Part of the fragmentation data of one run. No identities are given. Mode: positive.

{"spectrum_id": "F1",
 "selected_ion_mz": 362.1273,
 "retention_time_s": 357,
 "ms2": {"105.0334": 20.7,"163.0752": 100.0,"164.0785": 13.8,"301.1098": 3.6,"362.1283": 14.0}}

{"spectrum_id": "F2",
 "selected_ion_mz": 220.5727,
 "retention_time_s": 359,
 "ms2": {"105.0328": 81.3,"106.0403": 26.2,"133.1040": 18.7,"150.9827": 19.0,"163.0770": 22.6,"179.0029": 26.2,"197.0125": 42.8,"209.0585": 43.4,"215.0234": 100.0,"218.0696": 30.4}}

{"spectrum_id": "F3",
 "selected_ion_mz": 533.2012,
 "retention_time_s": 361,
 "ms2": {"105.0325": 7.9,"163.0751": 14.2,"215.0235": 3.6,"301.1074": 5.6,"362.1289": 100.0,"363.1326": 10.0,"399.1137": 6.3,"503.1392": 10.6,"504.1408": 4.4,"521.1462": 4.7}}

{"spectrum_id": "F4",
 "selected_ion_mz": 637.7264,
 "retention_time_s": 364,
 "ms2": {"89.0592": 61.5,"133.0855": 98.9,"177.1147": 35.2,"291.2361": 38.5,"337.2034": 52.4,"365.1361": 84.7,"407.2044": 30.7,"635.4175": 36.0,"636.0660": 34.4,"637.7247": 100.0}}

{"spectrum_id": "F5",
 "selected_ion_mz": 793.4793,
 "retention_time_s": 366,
 "ms2": {"89.0585": 7.0,"133.0855": 7.4,"166.0920": 3.5,"177.1127": 3.8,"247.2044": 2.8,"789.5330": 2.8,"790.4638": 3.3,"790.9965": 35.2,"791.5031": 34.4,"793.4764": 100.0}}

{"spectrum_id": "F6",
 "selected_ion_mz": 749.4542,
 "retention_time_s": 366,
 "ms2": {"89.0601": 8.3,"133.0856": 9.4,"144.0778": 4.1,"177.1110": 5.9,"221.1408": 5.1,"247.2040": 6.9,"738.4528": 5.1,"746.9740": 35.0,"747.4760": 34.4,"749.4493": 100.0}}

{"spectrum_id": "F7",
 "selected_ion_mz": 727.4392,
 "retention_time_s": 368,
 "ms2": {"89.0593": 6.7,"133.0859": 9.5,"177.1116": 6.3,"221.1391": 2.8,"247.2068": 3.4,"291.2310": 3.1,"716.4511": 3.3,"724.9586": 42.1,"725.4585": 31.5,"727.4368": 100.0}}

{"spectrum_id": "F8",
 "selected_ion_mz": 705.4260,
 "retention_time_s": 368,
 "ms2": {"89.0593": 6.8,"133.0860": 11.3,"177.1129": 8.0,"265.1637": 3.9,"365.1352": 37.6,"366.1368": 7.1,"694.4328": 4.3,"702.9427": 37.7,"703.4475": 22.9,"705.4234": 100.0}}

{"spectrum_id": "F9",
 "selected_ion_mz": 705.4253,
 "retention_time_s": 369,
 "ms2": {"89.0592": 7.5,"133.0851": 7.4,"177.1127": 6.9,"247.2091": 3.4,"291.2316": 4.9,"365.1364": 29.1,"366.1370": 3.5,"702.9458": 38.1,"703.4474": 26.7,"705.4236": 100.0}}

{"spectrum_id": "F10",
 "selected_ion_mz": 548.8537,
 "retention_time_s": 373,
 "ms2": {"89.0591": 75.3,"133.0859": 69.7,"177.1121": 44.7,"188.0993": 41.9,"247.2054": 53.7,"337.1060": 51.6,"540.8407": 41.6,"546.3693": 41.3,"547.3264": 80.0,"548.8569": 100.0}}

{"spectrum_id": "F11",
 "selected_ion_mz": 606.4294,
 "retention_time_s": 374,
 "ms2": {"86.0969": 8.5,"89.0613": 8.3,"131.0675": 6.4,"166.0934": 6.8,"184.0728": 100.0,"210.1200": 6.3,"311.2091": 5.7,"365.1325": 12.2,"603.3588": 16.5,"606.4291": 69.2}}

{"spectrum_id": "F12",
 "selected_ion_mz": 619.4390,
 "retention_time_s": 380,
 "ms2": {"89.0612": 4.2,"319.2245": 26.3,"320.2249": 12.4,"323.2602": 7.9,"337.1027": 7.4,"617.3002": 5.2,"617.3666": 17.1,"617.4276": 50.8,"617.8740": 6.8,"619.4421": 100.0}}

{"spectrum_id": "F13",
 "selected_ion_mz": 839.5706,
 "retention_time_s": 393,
 "ms2": {"133.0826": 0.6,"835.6198": 5.4,"836.6177": 2.8,"837.5396": 0.6,"837.6176": 0.8,"839.5720": 100.0}}

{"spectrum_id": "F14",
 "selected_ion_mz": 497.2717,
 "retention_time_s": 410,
 "ms2": {"89.0584": 13.9,"95.0848": 5.4,"101.0735": 5.8,"135.1212": 6.2,"191.1063": 6.2,"235.1569": 4.8,"479.3954": 11.6,"495.3381": 5.6,"495.5656": 4.8,"497.2758": 100.0}}

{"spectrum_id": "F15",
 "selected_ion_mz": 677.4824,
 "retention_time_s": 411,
 "ms2": {"133.0857": 1.7,"337.1051": 28.1,"338.1083": 3.1,"355.2805": 2.8,"365.1371": 39.9,"366.0861": 2.2,"366.1379": 9.9,"397.3470": 1.8,"675.4149": 2.7,"677.4782": 100.0}}

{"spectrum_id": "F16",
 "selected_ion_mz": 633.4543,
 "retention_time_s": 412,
 "ms2": {"261.1050": 2.3,"337.1024": 5.7,"409.1236": 1.8,"515.3578": 2.8,"630.2441": 13.5,"630.4063": 1.9,"631.1802": 2.1,"631.2395": 3.0,"631.4315": 4.0,"633.4541": 100.0}}

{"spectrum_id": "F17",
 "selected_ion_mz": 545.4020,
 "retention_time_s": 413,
 "ms2": {"123.0386": 1.3,"125.0958": 1.9,"229.1224": 1.4,"277.1804": 1.6,"430.2667": 1.3,"525.4221": 1.3,"543.3219": 3.2,"543.4304": 1.5,"543.5007": 1.7,"545.4020": 100.0}}

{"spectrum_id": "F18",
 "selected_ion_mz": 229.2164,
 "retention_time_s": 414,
 "ms2": {"89.0601": 8.4,"101.0583": 6.6,"103.0755": 6.4,"109.0992": 11.5,"145.1239": 9.0,"153.1284": 7.2,"154.1275": 9.7,"172.0914": 7.2,"191.1808": 7.4,"229.2139": 100.0}}

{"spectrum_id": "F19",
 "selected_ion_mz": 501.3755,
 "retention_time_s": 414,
 "ms2": {"85.1011": 1.7,"115.0794": 1.2,"133.0886": 1.5,"177.1160": 1.1,"287.1434": 1.2,"467.3323": 1.5,"498.3662": 1.1,"499.2185": 1.1,"499.3739": 45.6,"501.3749": 100.0}}

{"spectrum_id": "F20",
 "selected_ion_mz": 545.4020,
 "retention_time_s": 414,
 "ms2": {"131.0687": 1.0,"137.0967": 1.3,"429.2616": 1.6,"485.3521": 1.1,"507.3786": 1.0,"527.3584": 1.1,"529.3661": 1.9,"543.3440": 2.8,"543.3834": 3.2,"545.4001": 100.0}}

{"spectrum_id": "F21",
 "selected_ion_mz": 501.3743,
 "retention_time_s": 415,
 "ms2": {"147.1167": 1.5,"199.1284": 1.7,"221.1363": 1.8,"274.1820": 1.6,"457.3275": 1.5,"498.2713": 1.3,"498.3518": 1.5,"499.2101": 2.6,"499.3739": 27.8,"501.3766": 100.0}}

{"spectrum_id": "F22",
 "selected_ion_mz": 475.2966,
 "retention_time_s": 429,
 "ms2": {"251.0466": 100.0,"252.0493": 16.3,"285.2550": 14.9,"307.1089": 42.3,"363.1752": 74.4,"364.1812": 36.5,"419.2364": 70.6,"420.2419": 30.3,"473.3334": 36.1,"475.2936": 50.3}}

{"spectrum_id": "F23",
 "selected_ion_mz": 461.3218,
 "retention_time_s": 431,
 "ms2": {"133.0976": 3.6,"136.1326": 3.5,"422.3549": 3.5,"440.3607": 4.3,"441.3626": 3.7,"458.2633": 3.0,"458.3052": 3.3,"458.3544": 15.0,"459.3533": 7.7,"461.3239": 100.0}}

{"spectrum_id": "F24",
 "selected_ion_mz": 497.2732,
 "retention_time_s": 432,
 "ms2": {"283.1683": 7.4,"381.2794": 4.7,"385.1529": 5.2,"441.2059": 11.4,"442.2116": 11.3,"494.5645": 14.9,"495.2498": 14.3,"495.3386": 19.6,"495.5761": 7.3,"497.2752": 100.0}}

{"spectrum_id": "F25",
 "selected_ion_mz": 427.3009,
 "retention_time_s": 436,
 "ms2": {"120.0826": 4.2,"155.1122": 6.9,"157.1020": 4.6,"161.1345": 3.8,"166.0877": 9.6,"233.1464": 4.2,"271.2060": 3.8,"425.2875": 88.9,"425.3819": 3.9,"427.3021": 100.0}}

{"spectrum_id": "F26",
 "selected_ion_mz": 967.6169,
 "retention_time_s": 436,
 "ms2": {"87.0429": 9.6,"343.2617": 4.7,"498.3753": 5.9,"615.3821": 4.7,"788.1027": 4.5,"803.4863": 4.8,"922.5879": 4.2,"963.6684": 6.4,"965.6523": 6.4,"967.6183": 100.0}}

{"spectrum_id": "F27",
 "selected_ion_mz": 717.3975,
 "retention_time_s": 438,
 "ms2": {"337.1056": 100.0,"338.1094": 18.6,"339.1102": 2.1,"403.2824": 15.1,"404.2769": 4.4,"715.4492": 4.0}}

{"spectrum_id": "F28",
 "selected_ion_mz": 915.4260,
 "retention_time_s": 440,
 "ms2": {"179.0686": 3.7,"259.0367": 3.6,"315.0983": 9.0,"499.2414": 4.1,"527.2362": 4.4,"601.3134": 100.0,"602.3179": 37.3,"603.3157": 8.6,"677.9835": 4.0,"789.9926": 4.3}}

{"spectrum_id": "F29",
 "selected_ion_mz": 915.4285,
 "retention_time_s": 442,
 "ms2": {"179.0659": 5.7,"315.0960": 11.3,"499.2395": 4.5,"526.2610": 6.4,"527.2334": 6.9,"601.3118": 100.0,"602.3129": 35.2,"603.3182": 7.4,"789.9933": 4.5,"911.6255": 8.3}}

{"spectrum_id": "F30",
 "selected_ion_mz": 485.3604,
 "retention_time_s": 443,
 "ms2": {"149.1350": 8.4,"195.1375": 4.0,"206.1511": 5.1,"270.2516": 4.1,"365.1296": 4.5,"482.2852": 4.4,"482.3721": 5.0,"483.2621": 4.1,"483.3782": 100.0,"485.3587": 55.6}}

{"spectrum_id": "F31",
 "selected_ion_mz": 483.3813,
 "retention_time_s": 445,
 "ms2": {"137.0865": 3.4,"137.1364": 3.2,"365.1394": 3.5,"466.3609": 2.9,"466.3940": 4.0,"480.5507": 4.3,"481.2752": 8.7,"481.3370": 9.1,"481.3657": 14.6,"483.3793": 100.0}}

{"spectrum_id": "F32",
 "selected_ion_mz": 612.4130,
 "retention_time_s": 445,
 "ms2": {"117.0942": 13.6,"215.1491": 9.5,"311.2990": 8.6,"317.1715": 9.5,"318.1812": 7.6,"604.4226": 7.2,"609.3401": 8.9,"609.3810": 17.3,"609.4341": 15.0,"612.4147": 100.0}}

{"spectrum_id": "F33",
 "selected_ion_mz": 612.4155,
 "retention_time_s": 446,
 "ms2": {"117.0921": 5.2,"175.1316": 4.9,"177.1151": 4.4,"269.1302": 5.9,"599.4055": 4.0,"608.8763": 4.6,"609.3740": 6.1,"609.9315": 5.5,"610.4575": 4.4,"612.4154": 100.0}}

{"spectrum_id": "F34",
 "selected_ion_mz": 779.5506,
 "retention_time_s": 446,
 "ms2": {"337.1082": 22.0,"437.3098": 6.1,"582.3524": 8.5,"775.4560": 20.5,"775.5876": 17.4,"776.4649": 14.3,"776.5492": 6.5,"777.4807": 14.9,"777.5280": 16.1,"779.5468": 100.0}}

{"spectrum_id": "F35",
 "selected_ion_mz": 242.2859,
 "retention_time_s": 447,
 "ms2": {"79.0524": 1.8,"85.1006": 2.2,"97.1026": 2.2,"129.0909": 1.8,"142.9261": 2.0,"174.0498": 2.0,"183.0497": 2.1,"186.9087": 4.5,"223.1292": 2.9,"242.2842": 100.0}}

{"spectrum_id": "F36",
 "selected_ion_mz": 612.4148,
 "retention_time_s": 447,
 "ms2": {"117.0907": 7.0,"131.0871": 7.5,"317.1718": 12.7,"599.4315": 9.3,"608.8739": 7.4,"609.4110": 9.5,"609.4460": 10.9,"609.9338": 9.6,"610.4131": 7.7,"612.4151": 100.0}}

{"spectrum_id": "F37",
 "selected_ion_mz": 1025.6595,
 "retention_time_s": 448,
 "ms2": {"365.1302": 5.5,"499.3759": 4.9,"551.3119": 14.1,"814.7110": 4.5,"979.6523": 8.3,"1021.6145": 4.8,"1021.7184": 11.9,"1022.7241": 5.2,"1023.6312": 4.9,"1025.6617": 100.0}}

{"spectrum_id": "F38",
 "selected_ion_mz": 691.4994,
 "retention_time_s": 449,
 "ms2": {"89.0572": 3.5,"337.1023": 13.4,"338.1147": 3.4,"685.4315": 6.7,"687.4707": 5.3,"688.4698": 7.8,"689.3608": 4.7,"689.4083": 5.1,"689.4610": 4.2,"691.4997": 100.0}}

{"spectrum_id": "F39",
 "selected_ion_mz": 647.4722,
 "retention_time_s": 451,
 "ms2": {"85.0994": 3.8,"155.1076": 4.3,"250.1144": 4.5,"337.1038": 100.0,"338.1050": 13.9,"629.3834": 3.8,"644.4517": 6.7,"645.4142": 7.1,"645.4709": 11.8,"647.4675": 86.6}}

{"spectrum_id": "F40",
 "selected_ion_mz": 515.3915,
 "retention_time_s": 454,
 "ms2": {"83.0494": 2.6,"101.0943": 2.2,"175.1088": 2.1,"397.2874": 5.4,"456.3802": 2.4,"471.3020": 3.2,"512.3473": 5.6,"513.2905": 2.8,"513.3549": 16.9,"515.3910": 100.0}}

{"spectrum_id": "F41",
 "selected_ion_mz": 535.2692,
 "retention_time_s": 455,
 "ms2": {"405.2079": 6.3,"419.2232": 7.2,"433.2043": 3.2,"435.2544": 3.6,"436.2627": 4.1,"447.2171": 7.2,"448.2167": 3.6,"493.3296": 4.8,"533.3593": 14.5,"535.2700": 100.0}}

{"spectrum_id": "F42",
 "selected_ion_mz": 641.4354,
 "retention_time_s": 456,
 "ms2": {"117.0898": 11.0,"155.0695": 5.2,"244.1631": 3.9,"279.2827": 5.1,"325.2048": 7.8,"337.1114": 4.7,"638.4221": 4.1,"639.3687": 4.3,"639.4853": 7.0,"641.4370": 100.0}}

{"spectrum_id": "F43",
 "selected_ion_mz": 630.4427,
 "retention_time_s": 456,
 "ms2": {"81.0301": 27.5,"117.0918": 100.0,"175.1314": 54.2,"186.1298": 56.0,"597.3535": 24.0,"619.3944": 81.7,"619.9030": 71.1,"627.4285": 32.9,"627.8647": 28.4,"628.4351": 29.3}}

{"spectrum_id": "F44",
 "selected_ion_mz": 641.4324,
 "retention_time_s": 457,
 "ms2": {"117.0902": 7.4,"175.1328": 3.9,"215.1487": 5.9,"273.1914": 6.5,"325.1885": 4.5,"401.2750": 3.6,"638.4534": 4.2,"638.9490": 5.4,"639.4664": 5.8,"641.4346": 100.0}}

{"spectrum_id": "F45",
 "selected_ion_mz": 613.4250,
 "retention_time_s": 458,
 "ms2": {"277.1806": 5.6,"317.1738": 14.8,"318.1711": 5.7,"328.2329": 6.3,"367.0817": 4.9,"599.4417": 6.5,"610.3380": 9.1,"610.4479": 7.4,"611.4080": 19.0,"613.4246": 100.0}}

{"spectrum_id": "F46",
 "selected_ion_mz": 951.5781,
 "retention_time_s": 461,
 "ms2": {"483.3929": 3.4,"489.3312": 2.6,"523.3574": 4.4,"533.3851": 2.7,"551.3214": 3.0,"577.3928": 3.6,"947.6596": 2.5,"948.6158": 3.5,"949.6199": 3.8,"951.5771": 100.0}}

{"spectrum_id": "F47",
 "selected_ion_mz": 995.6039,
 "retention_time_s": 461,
 "ms2": {"401.2885": 3.4,"489.3562": 3.0,"521.3447": 8.7,"522.3614": 3.0,"523.3615": 12.2,"524.3686": 5.2,"533.3592": 3.1,"535.4009": 4.3,"993.6416": 3.6,"995.6006": 100.0}}

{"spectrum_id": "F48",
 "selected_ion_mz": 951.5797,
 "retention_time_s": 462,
 "ms2": {"133.0849": 2.4,"183.0988": 2.5,"227.1326": 2.6,"433.2162": 2.3,"481.3611": 2.6,"483.3821": 3.8,"523.3584": 2.7,"578.4022": 3.1,"949.5768": 3.1,"951.5744": 100.0}}

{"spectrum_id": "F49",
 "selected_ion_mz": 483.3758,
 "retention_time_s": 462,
 "ms2": {"83.0862": 1.6,"85.0999": 1.7,"125.0929": 3.2,"132.0980": 0.8,"189.1105": 2.8,"227.1308": 3.4,"480.3590": 1.0,"480.5442": 1.0,"481.3620": 30.4,"483.3774": 100.0}}

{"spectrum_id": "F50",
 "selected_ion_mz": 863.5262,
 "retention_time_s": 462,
 "ms2": {"357.2583": 3.3,"415.1854": 3.3,"481.3521": 3.4,"523.3597": 5.7,"551.3162": 7.3,"859.5413": 5.6,"859.5859": 6.7,"860.5984": 3.3,"861.5646": 5.7,"863.5248": 100.0}}

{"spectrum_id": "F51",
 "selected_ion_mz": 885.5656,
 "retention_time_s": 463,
 "ms2": {"357.2635": 6.1,"411.1354": 6.0,"427.3018": 10.5,"471.3243": 5.5,"489.3441": 13.1,"490.3522": 6.3,"533.3666": 9.5,"534.3745": 5.2,"883.5702": 5.9,"885.5746": 100.0}}

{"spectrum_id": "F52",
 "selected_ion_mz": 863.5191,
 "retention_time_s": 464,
 "ms2": {"313.2379": 2.3,"357.2780": 2.0,"445.3080": 2.2,"551.3180": 8.5,"552.3312": 5.2,"859.5348": 2.1,"859.6591": 2.8,"860.6500": 3.4,"861.5239": 2.3,"863.5231": 100.0}}

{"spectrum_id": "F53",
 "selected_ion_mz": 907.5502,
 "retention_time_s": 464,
 "ms2": {"83.0832": 1.8,"89.0592": 1.9,"133.0904": 2.2,"185.1880": 2.0,"307.1827": 2.0,"533.3712": 2.8,"904.5989": 3.4,"905.5543": 3.5,"905.6176": 3.0,"907.5532": 100.0}}

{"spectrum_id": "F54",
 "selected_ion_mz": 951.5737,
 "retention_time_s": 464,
 "ms2": {"229.2073": 1.5,"337.1082": 1.8,"483.3689": 3.7,"489.3443": 2.5,"524.3680": 2.1,"533.3594": 2.2,"549.3826": 1.6,"632.4985": 1.6,"949.6441": 2.7,"951.5771": 100.0}}

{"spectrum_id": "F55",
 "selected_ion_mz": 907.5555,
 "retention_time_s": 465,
 "ms2": {"85.1001": 2.5,"337.1048": 2.1,"447.3172": 1.7,"459.2097": 2.2,"593.3358": 3.1,"903.5890": 2.7,"903.6357": 3.8,"904.6141": 3.2,"905.6206": 3.2,"907.5466": 100.0}}

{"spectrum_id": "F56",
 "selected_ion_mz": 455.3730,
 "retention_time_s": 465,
 "ms2": {"79.0547": 8.2,"135.0787": 8.2,"273.1844": 10.0,"337.1033": 10.2,"409.3488": 9.4,"439.3609": 12.2,"453.2479": 11.1,"453.2936": 10.7,"453.5183": 14.9,"455.3722": 100.0}}

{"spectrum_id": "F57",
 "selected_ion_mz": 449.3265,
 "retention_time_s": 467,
 "ms2": {"85.1013": 9.5,"115.0258": 7.8,"135.1134": 6.9,"193.0853": 6.7,"294.3455": 6.1,"303.2325": 8.8,"401.3423": 7.2,"413.3405": 10.1,"447.3003": 11.8,"449.3238": 100.0}}

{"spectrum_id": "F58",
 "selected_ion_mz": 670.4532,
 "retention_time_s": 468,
 "ms2": {"117.0928": 10.1,"215.1453": 4.8,"315.2488": 4.4,"401.2405": 4.6,"659.9806": 7.2,"667.4324": 11.4,"667.5134": 29.9,"667.9751": 7.6,"668.5121": 19.2,"670.4542": 100.0}}

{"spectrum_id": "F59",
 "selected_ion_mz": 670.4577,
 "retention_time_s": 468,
 "ms2": {"117.0902": 4.8,"186.1214": 3.7,"215.1465": 5.0,"244.1677": 5.1,"667.4427": 7.8,"667.5078": 14.6,"667.9766": 5.6,"668.4919": 7.6,"668.5356": 8.0,"670.4564": 100.0}}

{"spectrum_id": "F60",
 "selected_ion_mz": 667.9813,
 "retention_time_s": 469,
 "ms2": {"117.0897": 22.5,"186.1275": 12.7,"215.1457": 15.1,"233.1751": 9.3,"357.2636": 35.0,"401.2902": 12.4,"659.4634": 8.8,"665.4413": 100.0,"666.4408": 51.0,"667.9795": 14.2}}

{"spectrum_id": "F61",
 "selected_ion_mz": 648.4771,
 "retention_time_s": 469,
 "ms2": {"117.0909": 17.5,"118.0959": 4.3,"175.1317": 16.8,"204.1524": 9.1,"233.1762": 7.1,"337.1043": 100.0,"338.1076": 13.7,"645.4418": 3.3,"645.4788": 6.1,"646.4335": 4.3}}

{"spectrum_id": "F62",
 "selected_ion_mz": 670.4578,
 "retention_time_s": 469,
 "ms2": {"161.1394": 3.2,"175.1307": 3.2,"244.1618": 3.8,"425.3413": 2.9,"667.4079": 6.1,"667.5112": 25.6,"667.9274": 4.8,"668.4321": 4.3,"668.4921": 15.8,"670.4568": 100.0}}

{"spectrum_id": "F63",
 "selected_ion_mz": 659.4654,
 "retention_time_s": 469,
 "ms2": {"117.0906": 100.0,"175.1077": 16.6,"175.1308": 55.5,"186.1264": 60.7,"215.1435": 16.0,"233.1815": 19.6,"291.2150": 22.1,"340.0891": 23.3,"644.4554": 16.3,"657.4550": 19.0}}

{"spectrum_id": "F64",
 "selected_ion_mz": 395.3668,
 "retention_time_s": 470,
 "ms2": {"105.0695": 8.9,"145.0990": 9.1,"147.1135": 13.4,"159.1126": 8.7,"161.1313": 7.7,"163.0729": 8.0,"201.1626": 7.7,"231.1725": 8.2,"255.2138": 10.2,"395.3643": 100.0}}

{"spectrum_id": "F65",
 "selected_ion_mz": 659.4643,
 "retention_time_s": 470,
 "ms2": {"81.0314": 29.3,"101.0971": 22.2,"115.0742": 36.4,"117.0911": 100.0,"175.1294": 86.5,"186.1275": 75.8,"215.1443": 68.7,"242.1966": 22.6,"648.4175": 22.9,"657.4565": 51.9}}

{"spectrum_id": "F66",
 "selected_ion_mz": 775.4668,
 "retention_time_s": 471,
 "ms2": {"85.1020": 2.0,"313.2283": 1.8,"401.2873": 4.7,"437.2359": 2.0,"771.4769": 2.1,"772.4611": 2.5,"772.5728": 2.1,"773.4692": 2.4,"773.5253": 5.5,"775.4720": 100.0}}

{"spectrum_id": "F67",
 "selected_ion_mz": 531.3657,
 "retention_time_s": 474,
 "ms2": {"203.1779": 11.5,"205.0577": 7.8,"229.1951": 10.5,"249.1138": 8.1,"322.7922": 7.8,"329.2577": 7.3,"468.3921": 7.6,"529.3536": 23.7,"529.4036": 68.3,"531.3661": 100.0}}

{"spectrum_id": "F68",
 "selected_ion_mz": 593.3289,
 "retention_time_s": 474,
 "ms2": {"139.1083": 12.5,"310.3086": 20.2,"327.3347": 16.8,"551.3682": 16.3,"574.4496": 11.2,"590.3920": 12.5,"590.4515": 15.1,"591.3805": 32.4,"591.4160": 35.0,"593.3333": 100.0}}

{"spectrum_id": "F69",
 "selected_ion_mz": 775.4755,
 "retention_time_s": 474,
 "ms2": {"145.1013": 4.3,"229.2182": 2.3,"321.2238": 2.4,"357.2505": 3.8,"401.2879": 4.9,"572.3657": 2.1,"772.5075": 3.4,"773.3979": 4.2,"773.5414": 4.0,"775.4692": 100.0}}

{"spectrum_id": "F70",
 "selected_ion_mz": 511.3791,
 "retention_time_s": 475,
 "ms2": {"121.1007": 26.9,"133.0983": 24.1,"175.1467": 30.6,"189.1656": 33.7,"201.1649": 31.0,"391.3376": 51.1,"451.3517": 48.0,"508.5752": 25.7,"509.3790": 48.9,"511.3825": 100.0}}

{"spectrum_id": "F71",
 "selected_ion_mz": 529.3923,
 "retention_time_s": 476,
 "ms2": {"95.0838": 47.2,"154.0678": 29.9,"184.8889": 40.9,"189.1649": 53.6,"215.1203": 29.9,"253.1421": 62.2,"470.3928": 33.1,"509.3823": 29.9,"527.3363": 37.0,"529.3987": 100.0}}

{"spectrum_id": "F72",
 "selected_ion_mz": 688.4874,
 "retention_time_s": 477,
 "ms2": {"117.0920": 56.3,"157.0809": 20.8,"175.1244": 29.5,"270.7051": 20.8,"389.2307": 21.3,"483.3610": 20.8,"528.4668": 24.6,"685.4904": 43.2,"686.4984": 72.7,"688.4826": 100.0}}

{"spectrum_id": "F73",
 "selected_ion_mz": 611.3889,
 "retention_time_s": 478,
 "ms2": {"87.0422": 17.5,"200.1189": 10.8,"203.1302": 10.0,"425.3451": 17.2,"426.3472": 11.9,"604.9025": 9.8,"608.4155": 11.4,"608.8932": 15.0,"609.4020": 26.2,"611.3884": 100.0}}

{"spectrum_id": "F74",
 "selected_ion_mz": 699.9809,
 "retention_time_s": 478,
 "ms2": {"111.1184": 4.5,"117.0900": 8.7,"215.1436": 7.8,"338.1051": 5.7,"540.4682": 14.6,"696.9988": 8.4,"697.4636": 6.7,"697.5168": 5.1,"697.6475": 5.9,"699.9792": 100.0}}

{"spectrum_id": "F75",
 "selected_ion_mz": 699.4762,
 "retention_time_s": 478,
 "ms2": {"117.0911": 9.0,"175.1357": 9.3,"215.1462": 6.3,"233.1806": 9.4,"273.7012": 5.3,"688.9821": 5.3,"696.9925": 11.1,"697.4517": 8.8,"697.4952": 22.6,"699.4749": 100.0}}

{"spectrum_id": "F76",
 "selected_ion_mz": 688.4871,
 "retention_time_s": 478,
 "ms2": {"117.0920": 100.0,"175.1349": 36.1,"186.1270": 24.1,"215.1456": 27.0,"233.1766": 22.9,"513.3536": 13.4,"685.4308": 28.0,"685.4688": 30.8,"686.4854": 13.6,"688.4932": 43.8}}

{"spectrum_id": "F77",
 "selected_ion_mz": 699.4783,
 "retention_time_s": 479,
 "ms2": {"117.0895": 12.8,"175.1392": 3.7,"233.1772": 4.1,"244.1699": 2.8,"401.2281": 5.2,"407.2366": 3.3,"688.4944": 3.2,"697.0017": 9.8,"697.5045": 14.6,"699.4761": 100.0}}

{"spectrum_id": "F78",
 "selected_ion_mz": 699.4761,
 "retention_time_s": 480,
 "ms2": {"81.0322": 3.3,"117.0898": 9.9,"175.1359": 5.3,"186.1209": 3.4,"215.1447": 4.7,"429.2819": 3.0,"688.4998": 3.2,"696.9957": 18.2,"697.5031": 11.9,"699.4742": 100.0}}

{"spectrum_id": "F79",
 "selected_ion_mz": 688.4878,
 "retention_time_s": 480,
 "ms2": {"99.0779": 19.2,"117.0921": 100.0,"118.0971": 18.7,"175.1324": 90.0,"186.1234": 47.3,"215.1446": 46.3,"233.1736": 23.6,"291.2116": 20.2,"505.3249": 23.4,"685.4615": 26.4}}

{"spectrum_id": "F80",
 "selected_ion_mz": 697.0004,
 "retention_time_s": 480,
 "ms2": {"81.0298": 35.7,"117.0900": 87.1,"175.1345": 44.6,"233.1709": 37.1,"244.1749": 35.2,"270.7192": 28.7,"273.1874": 25.3,"302.2088": 32.7,"688.4981": 28.2,"696.9980": 100.0}}

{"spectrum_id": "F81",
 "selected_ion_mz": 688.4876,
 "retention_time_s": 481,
 "ms2": {"117.0908": 100.0,"175.1307": 29.7,"186.1228": 32.6,"215.1445": 21.1,"233.1736": 37.9,"244.1662": 48.2,"273.1888": 17.2,"291.2169": 22.3,"563.3793": 17.6,"685.4906": 19.5}}

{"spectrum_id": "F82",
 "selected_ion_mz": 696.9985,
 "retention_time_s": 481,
 "ms2": {"101.0954": 27.7,"117.0914": 38.8,"175.1360": 28.4,"186.1287": 29.9,"233.1742": 30.2,"244.1696": 33.8,"331.2274": 20.9,"693.4482": 25.2,"695.4503": 54.7,"696.9963": 100.0}}

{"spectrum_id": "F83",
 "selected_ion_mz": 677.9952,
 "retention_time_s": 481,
 "ms2": {"117.0900": 12.2,"146.1135": 6.0,"175.1330": 19.8,"204.1572": 7.5,"233.1729": 11.4,"337.1035": 52.2,"338.1089": 9.4,"365.1347": 100.0,"366.1362": 21.9,"675.4797": 7.5}}

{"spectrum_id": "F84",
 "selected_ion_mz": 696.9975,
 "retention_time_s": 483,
 "ms2": {"81.0309": 22.1,"117.0933": 57.7,"186.1231": 44.5,"233.1736": 37.1,"273.1855": 32.7,"311.2163": 24.3,"313.1938": 21.7,"401.2308": 22.8,"693.4671": 29.4,"696.9927": 100.0}}

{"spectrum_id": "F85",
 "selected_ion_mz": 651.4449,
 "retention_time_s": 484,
 "ms2": {"337.0440": 4.6,"337.1045": 100.0,"338.1080": 24.1,"339.1097": 3.6,"648.4402": 2.0,"649.4354": 9.0,"649.5041": 2.4,"651.4473": 17.5}}

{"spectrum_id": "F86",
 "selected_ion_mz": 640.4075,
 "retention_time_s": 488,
 "ms2": {"87.0454": 24.1,"200.1229": 6.5,"287.1908": 7.2,"337.1008": 7.4,"637.3914": 11.0,"637.4757": 10.6,"637.9245": 17.8,"638.4350": 31.3,"638.6135": 6.6,"640.4106": 100.0}}

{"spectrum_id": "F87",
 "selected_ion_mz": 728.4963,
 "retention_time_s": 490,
 "ms2": {"117.0904": 6.4,"175.1304": 5.0,"244.1661": 6.6,"273.1875": 3.6,"357.2788": 9.4,"724.6044": 4.2,"725.5257": 5.5,"726.0132": 7.9,"726.5191": 14.3,"728.4982": 100.0}}

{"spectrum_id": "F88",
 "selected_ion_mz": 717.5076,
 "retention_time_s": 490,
 "ms2": {"99.0803": 20.0,"117.0917": 100.0,"175.1301": 35.4,"186.1232": 60.0,"215.1439": 60.3,"233.1714": 29.9,"244.1636": 31.6,"282.1994": 19.2,"715.4577": 30.6,"715.4982": 25.1}}

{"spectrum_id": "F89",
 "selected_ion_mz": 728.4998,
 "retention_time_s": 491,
 "ms2": {"117.0909": 10.4,"175.1339": 4.7,"186.1241": 4.7,"215.1488": 4.1,"244.1692": 3.7,"570.5096": 4.4,"725.5931": 3.7,"726.0131": 15.2,"726.5206": 6.9,"728.4997": 100.0}}

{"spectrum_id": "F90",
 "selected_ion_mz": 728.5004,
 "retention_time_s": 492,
 "ms2": {"117.0902": 12.8,"175.1344": 6.4,"244.1683": 4.8,"262.2531": 4.3,"552.5006": 8.2,"570.5109": 17.2,"725.5425": 6.5,"726.0244": 18.2,"726.5222": 15.9,"728.4988": 100.0}}

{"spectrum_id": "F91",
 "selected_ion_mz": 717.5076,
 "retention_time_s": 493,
 "ms2": {"87.0450": 29.1,"101.0947": 31.3,"117.0908": 100.0,"175.1331": 79.8,"186.1243": 70.2,"215.1465": 47.8,"233.1748": 63.4,"244.1670": 55.5,"714.5292": 27.4,"717.4997": 34.8}}

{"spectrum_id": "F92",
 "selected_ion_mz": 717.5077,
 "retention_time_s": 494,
 "ms2": {"117.0905": 100.0,"175.1332": 88.8,"186.1238": 42.9,"215.1444": 67.3,"233.1721": 77.5,"244.1617": 66.7,"273.1883": 43.9,"505.3383": 37.0,"715.5322": 38.3,"717.5044": 36.3}}

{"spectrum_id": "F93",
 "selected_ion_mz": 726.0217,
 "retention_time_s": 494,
 "ms2": {"117.0906": 75.3,"175.1343": 47.3,"302.2113": 44.3,"505.3375": 36.3,"717.5041": 43.5,"722.5875": 78.6,"723.3995": 71.4,"723.4718": 40.5,"723.6054": 56.5,"726.0190": 100.0}}

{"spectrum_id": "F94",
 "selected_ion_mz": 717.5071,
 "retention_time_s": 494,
 "ms2": {"81.0319": 68.2,"115.0764": 42.0,"117.0902": 100.0,"175.1341": 47.5,"186.1243": 45.5,"215.1442": 93.7,"233.1774": 76.4,"273.1906": 45.8,"447.2917": 39.8,"715.5127": 36.9}}

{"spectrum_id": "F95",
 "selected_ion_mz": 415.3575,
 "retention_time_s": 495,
 "ms2": {"99.0816": 6.5,"105.0676": 6.5,"123.1260": 6.9,"160.1209": 9.7,"276.1277": 6.7,"397.3429": 11.9,"398.3516": 7.1,"399.3595": 7.3,"413.3369": 7.3,"415.3577": 100.0}}

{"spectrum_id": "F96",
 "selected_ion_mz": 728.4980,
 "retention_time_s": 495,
 "ms2": {"117.0905": 5.5,"175.1311": 6.0,"233.1714": 5.3,"262.2533": 5.5,"552.5118": 5.2,"570.5158": 15.4,"725.5469": 5.8,"726.0195": 17.4,"726.5253": 9.4,"728.5007": 100.0}}

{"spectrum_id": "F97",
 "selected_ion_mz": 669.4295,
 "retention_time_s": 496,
 "ms2": {"87.0447": 27.3,"200.1213": 6.9,"229.1385": 6.8,"258.1644": 17.0,"599.4265": 19.8,"621.4077": 8.7,"666.4576": 10.1,"666.9552": 29.6,"667.4615": 36.0,"669.4355": 100.0}}

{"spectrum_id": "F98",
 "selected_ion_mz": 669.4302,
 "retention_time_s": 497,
 "ms2": {"87.0430": 17.0,"200.1178": 8.7,"203.1294": 4.2,"229.1408": 8.1,"261.1668": 4.0,"599.4277": 11.6,"666.4608": 5.5,"666.9569": 33.4,"667.4536": 39.6,"669.4297": 100.0}}

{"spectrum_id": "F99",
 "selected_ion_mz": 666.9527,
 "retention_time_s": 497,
 "ms2": {"87.0435": 100.0,"258.1615": 24.9,"261.1709": 19.6,"311.3006": 27.9,"365.1380": 15.6,"599.4279": 54.4,"663.4472": 45.8,"663.4907": 25.7,"664.4657": 39.4,"666.9548": 65.1}}

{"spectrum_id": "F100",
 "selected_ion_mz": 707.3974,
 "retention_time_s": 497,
 "ms2": {"175.1313": 24.3,"204.1503": 9.3,"233.1722": 16.2,"337.1058": 28.1,"365.1347": 81.8,"366.1350": 19.6,"577.2643": 11.7,"651.3384": 9.0,"705.4457": 12.1,"707.4008": 100.0}}

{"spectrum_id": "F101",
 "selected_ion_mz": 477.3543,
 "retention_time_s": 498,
 "ms2": {"81.0678": 3.0,"135.1146": 2.5,"137.1334": 3.1,"167.0365": 1.8,"239.2080": 1.9,"252.2676": 2.1,"267.0032": 1.9,"287.9201": 2.4,"458.3684": 2.4,"477.3567": 100.0}}

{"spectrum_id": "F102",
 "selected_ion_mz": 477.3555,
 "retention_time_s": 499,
 "ms2": {"109.1038": 3.7,"125.0976": 4.2,"249.0723": 3.6,"293.2465": 3.4,"361.1895": 3.3,"362.1815": 4.3,"418.2606": 3.9,"443.3825": 3.3,"459.8154": 3.3,"477.3545": 100.0}}

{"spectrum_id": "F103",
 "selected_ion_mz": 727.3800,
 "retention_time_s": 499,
 "ms2": {"87.0425": 5.5,"117.0903": 8.9,"337.0435": 5.2,"337.1051": 100.0,"338.1087": 32.8,"723.3965": 6.0,"724.3984": 6.3,"724.4865": 8.5,"725.4014": 7.0,"725.5414": 6.8}}

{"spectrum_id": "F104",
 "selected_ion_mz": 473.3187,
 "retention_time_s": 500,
 "ms2": {"249.0679": 40.4,"250.0697": 8.7,"305.1270": 44.4,"306.1319": 6.7,"361.1924": 100.0,"362.1961": 23.8,"417.2536": 47.7,"418.2600": 12.3,"471.3300": 12.0,"473.3150": 77.4}}

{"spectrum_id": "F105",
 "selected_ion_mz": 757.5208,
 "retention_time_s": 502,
 "ms2": {"81.0327": 2.4,"117.0893": 6.6,"175.1304": 3.4,"186.1254": 4.3,"365.1364": 5.1,"447.2909": 2.2,"747.0294": 2.0,"755.0465": 18.9,"755.5506": 16.6,"757.5194": 100.0}}

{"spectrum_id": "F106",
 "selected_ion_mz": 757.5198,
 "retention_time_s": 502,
 "ms2": {"117.0920": 6.2,"175.1327": 5.3,"215.1448": 2.4,"244.1669": 3.0,"273.1899": 2.3,"365.1321": 3.6,"746.5281": 2.5,"755.0425": 14.4,"755.5394": 13.7,"757.5208": 100.0}}

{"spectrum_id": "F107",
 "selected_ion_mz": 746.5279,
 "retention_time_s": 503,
 "ms2": {"81.0308": 15.0,"117.0907": 100.0,"175.1332": 51.1,"186.1239": 33.0,"215.1451": 16.2,"233.1739": 16.5,"244.1652": 23.0,"389.2555": 15.5,"447.2918": 21.1,"746.5179": 13.8}}

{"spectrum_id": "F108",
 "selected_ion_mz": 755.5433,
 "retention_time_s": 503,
 "ms2": {"175.1319": 35.2,"186.1249": 33.0,"215.1450": 33.0,"244.1632": 39.7,"313.2009": 25.8,"365.1376": 27.9,"447.3055": 32.4,"744.0548": 26.7,"746.5295": 29.7,"755.5428": 100.0}}

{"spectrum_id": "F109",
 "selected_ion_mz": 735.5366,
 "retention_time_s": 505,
 "ms2": {"101.0979": 21.9,"117.0906": 81.1,"166.1318": 25.2,"175.1330": 100.0,"204.1547": 35.9,"233.1736": 53.7,"262.2003": 27.4,"570.4772": 58.9,"571.4690": 26.6,"733.5339": 75.0}}

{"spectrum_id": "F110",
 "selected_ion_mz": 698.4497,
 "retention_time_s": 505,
 "ms2": {"81.0309": 7.1,"87.0442": 23.5,"229.1408": 7.9,"258.1584": 3.8,"695.4206": 4.5,"695.5334": 3.5,"695.9161": 5.2,"695.9697": 21.6,"696.4734": 29.6,"698.4501": 100.0}}

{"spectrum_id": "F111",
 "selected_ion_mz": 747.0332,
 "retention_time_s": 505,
 "ms2": {"99.0804": 47.0,"117.0899": 100.0,"175.1338": 72.8,"186.1242": 45.0,"215.1482": 52.5,"233.1732": 60.6,"244.1673": 63.1,"447.2914": 59.7,"744.8392": 63.9,"745.5024": 86.6}}

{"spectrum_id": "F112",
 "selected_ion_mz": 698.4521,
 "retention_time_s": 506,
 "ms2": {"87.0438": 18.7,"200.1188": 8.6,"229.1440": 9.6,"233.1730": 3.8,"258.1654": 4.6,"675.4542": 6.0,"675.9527": 6.0,"695.9728": 37.6,"696.4769": 24.7,"698.4523": 100.0}}

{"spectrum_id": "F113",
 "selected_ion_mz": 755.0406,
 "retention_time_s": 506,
 "ms2": {"115.0745": 16.8,"117.0899": 32.8,"215.1450": 24.1,"233.1771": 23.7,"447.2986": 23.5,"505.3421": 20.8,"747.0355": 16.8,"752.5521": 16.8,"753.5367": 17.1,"755.0383": 100.0}}

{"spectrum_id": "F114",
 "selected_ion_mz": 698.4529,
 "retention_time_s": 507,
 "ms2": {"81.0296": 4.0,"87.0438": 17.7,"175.1331": 3.3,"229.1444": 3.4,"258.1638": 4.3,"695.5145": 4.5,"695.5449": 4.1,"695.9745": 31.3,"696.4729": 22.2,"698.4496": 100.0}}

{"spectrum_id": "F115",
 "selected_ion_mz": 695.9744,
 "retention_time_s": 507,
 "ms2": {"87.0427": 67.5,"117.0895": 20.9,"200.1152": 23.1,"203.1229": 26.2,"233.1725": 16.6,"261.1662": 20.9,"675.4515": 30.3,"675.9517": 17.6,"693.5086": 43.0,"695.9709": 100.0}}

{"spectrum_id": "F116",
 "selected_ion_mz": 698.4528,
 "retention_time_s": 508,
 "ms2": {"81.0325": 3.0,"87.0446": 18.9,"200.1221": 5.4,"229.1404": 4.0,"675.4408": 2.8,"695.4894": 3.2,"695.5412": 2.8,"695.9739": 28.4,"696.4761": 33.0,"698.4504": 100.0}}

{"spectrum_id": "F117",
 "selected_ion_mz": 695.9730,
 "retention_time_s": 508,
 "ms2": {"87.0443": 87.7,"88.0468": 29.8,"101.0972": 17.1,"200.1266": 19.8,"229.1371": 27.6,"287.1809": 19.1,"693.4305": 19.8,"693.5119": 37.5,"693.9969": 26.1,"695.9681": 100.0}}

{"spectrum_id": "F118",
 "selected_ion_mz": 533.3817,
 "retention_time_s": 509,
 "ms2": {"249.1082": 4.5,"281.2936": 8.5,"282.2764": 9.7,"339.3000": 3.3,"370.3247": 3.6,"411.3553": 4.1,"441.0580": 3.1,"531.3057": 5.9,"531.3847": 24.2,"533.3825": 100.0}}

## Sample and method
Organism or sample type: Homo sapiens
Instrument: maXis
Material: feces
Project: Danone fermentation study
